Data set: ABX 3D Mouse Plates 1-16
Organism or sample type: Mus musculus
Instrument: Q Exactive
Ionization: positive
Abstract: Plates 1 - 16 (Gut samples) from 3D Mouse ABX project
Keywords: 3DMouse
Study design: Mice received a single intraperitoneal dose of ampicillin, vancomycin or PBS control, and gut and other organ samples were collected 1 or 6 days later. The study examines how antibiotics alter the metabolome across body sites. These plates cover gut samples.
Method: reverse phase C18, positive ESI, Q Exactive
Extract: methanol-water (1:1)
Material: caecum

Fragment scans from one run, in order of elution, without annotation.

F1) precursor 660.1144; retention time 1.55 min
94.052 6%
170.114 7%
238.040 8%
247.801 7%
256.049 6%
264.018 87%
282.029 100%
317.675 7%
391.260 8%
413.322 7%
453.061 99%

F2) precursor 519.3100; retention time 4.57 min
148.004 10%
447.293 95%
448.296 11%
519.314 100%

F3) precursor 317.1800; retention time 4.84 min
52.962 3%
55.987 4%
56.965 23%
303.166 5%
317.179 100%

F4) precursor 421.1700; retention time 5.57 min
53.980 5%
65.922 6%
154.942 27%
172.952 100%
190.963 16%
210.968 39%
228.978 49%
246.988 7%
421.167 99%

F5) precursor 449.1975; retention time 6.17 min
53.908 3%
91.925 4%
100.971 4%
136.931 14%
154.942 48%
156.905 4%
172.952 86%
190.963 22%
210.968 47%
228.979 42%
246.990 6%
393.173 8%
449.198 100%

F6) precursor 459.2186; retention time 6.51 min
136.931 17%
154.942 39%
172.953 100%
190.963 27%
210.968 10%
441.207 42%
459.220 88%

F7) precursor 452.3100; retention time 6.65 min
84.081 11%
280.300 100%
298.311 38%
434.304 11%
452.315 16%

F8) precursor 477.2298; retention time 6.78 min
76.020 5%
136.003 5%
136.932 8%
137.000 10%
154.942 38%
155.011 7%
172.953 100%
190.964 25%
210.968 39%
228.978 54%
360.977 6%
477.230 79%

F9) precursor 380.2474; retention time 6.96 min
123.044 10%
308.740 4%
321.210 58%
339.221 100%
340.226 7%
357.233 42%
361.272 6%

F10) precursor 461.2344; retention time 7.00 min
75.941 7%
154.942 26%
172.953 79%
187.936 7%
190.963 41%
192.958 8%
210.969 8%
402.843 7%
443.226 25%
461.235 100%

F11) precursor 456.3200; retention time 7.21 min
85.016 4%
181.948 4%
240.093 4%
259.244 5%
300.252 4%
321.277 63%
422.830 4%
456.321 100%

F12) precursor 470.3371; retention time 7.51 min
213.089 4%
321.276 54%
322.280 4%
470.337 100%

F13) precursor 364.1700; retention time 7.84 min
132.996 39%
142.980 43%
156.996 36%
159.011 41%
171.010 53%
176.985 64%
187.006 56%
191.001 100%
203.001 44%
205.016 39%
225.022 50%
227.038 36%
231.033 68%
364.166 38%

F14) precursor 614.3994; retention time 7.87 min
55.935 8%
90.948 5%
129.971 7%
151.977 7%
165.971 6%
275.073 17%
277.088 15%
278.097 13%
295.100 11%
332.143 14%
334.159 100%
335.164 11%

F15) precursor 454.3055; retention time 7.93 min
62.982 4%
71.947 2%
91.023 2%
112.139 2%
156.963 4%
158.034 12%
165.092 4%
258.030 2%
319.260 12%
454.305 100%

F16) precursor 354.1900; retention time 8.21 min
95.016 29%
116.972 42%
116.985 34%
131.000 34%
145.016 23%
158.996 32%
173.011 53%
174.990 100%
177.006 33%
181.053 22%
185.011 26%
189.006 88%
199.027 25%
203.021 25%

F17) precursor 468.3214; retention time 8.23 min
73.984 1%
104.985 1%
172.050 9%
187.037 2%
213.089 2%
319.261 17%
386.211 2%
468.322 100%

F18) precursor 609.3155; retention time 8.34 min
124.937 6%
269.016 100%
447.225 49%
609.312 11%

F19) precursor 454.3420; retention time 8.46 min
118.985 1%
172.050 13%
177.875 1%
213.089 2%
224.882 1%
305.280 10%
454.342 100%

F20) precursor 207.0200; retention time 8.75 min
115.964 100%
116.972 7%
133.975 38%
156.991 4%
165.113 5%
165.991 7%
184.002 10%

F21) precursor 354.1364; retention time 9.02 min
72.937 7%
90.947 7%
103.075 5%
113.964 25%
146.845 5%
156.995 38%
175.005 48%
217.997 5%
218.995 100%
237.007 18%
242.013 6%
308.808 8%
308.901 10%
331.120 6%

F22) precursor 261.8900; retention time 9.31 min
64.054 77%
96.918 78%
156.982 87%
226.016 100%

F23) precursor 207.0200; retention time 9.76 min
115.964 100%
133.975 42%
165.991 8%
184.002 14%

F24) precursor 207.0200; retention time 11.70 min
115.964 100%
133.975 34%
165.114 15%
184.002 11%

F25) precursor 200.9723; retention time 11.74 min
119.061 100%

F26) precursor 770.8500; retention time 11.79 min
90.977 43%
158.964 47%
226.952 100%
362.925 13%
